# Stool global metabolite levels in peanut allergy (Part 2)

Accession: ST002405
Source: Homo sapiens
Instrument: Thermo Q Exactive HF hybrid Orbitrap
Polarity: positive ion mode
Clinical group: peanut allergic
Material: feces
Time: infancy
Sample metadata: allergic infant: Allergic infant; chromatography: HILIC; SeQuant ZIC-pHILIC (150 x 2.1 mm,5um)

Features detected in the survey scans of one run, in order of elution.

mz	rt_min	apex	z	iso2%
354.2838	0.15	2.8e5	-	-
233.1660	0.15	2.2e5	-	-
193.1437	0.15	8.8e4	-	-
168.1234	0.18	1.6e5	-	-
235.2466	0.18	1.6e5	-	-
171.1494	0.21	6.0e5	1	-
151.0969	0.21	1.5e5	-	-
235.1166	0.21	1.2e5	-	-
123.0558	0.24	2.2e5	-	-
207.1499	0.29	1.1e5	-	-
128.0711	0.31	2.7e5	1	-
180.1597	0.33	1.0e5	-	-
112.0874	0.39	1.2e5	-	-
234.0779	0.39	1.0e5	1	-
139.0184	0.41	9.4e4	-	-
338.3402	0.54	1.3e5	-	-
139.0183	0.67	1.1e5	-	-
139.0183	0.78	1.2e5	-	-
338.3423	0.91	1.7e5	-	-
354.2861	1.08	8.9e4	-	-
213.0987	1.13	9.4e4	1	-
338.3419	1.21	1.3e5	-	-
234.9184	1.35	9.0e4	-	-
213.0987	1.51	1.1e5	1	-
163.1331	1.57	4.1e5	-	-
81.0535	1.57	2.6e5	-	-
213.0987	1.57	1.4e5	1	-
338.3419	1.71	1.3e5	-	-
338.3420	1.93	1.4e5	-	-
86.0971	2.08	1.5e5	-	-
338.3407	2.10	1.7e5	-	-
146.9805	2.19	6.2e5	-	-
338.3414	2.19	1.9e5	1	-
139.0182	2.19	1.8e5	-	-
74.0608	2.30	1.9e5	-	-
234.9184	2.34	8.8e4	-	-
89.1080	2.50	6.0e5	-	-
152.1284	2.58	4.9e5	-	-
139.0182	2.58	1.6e5	-	-
234.0776	2.61	4.4e5	1	3
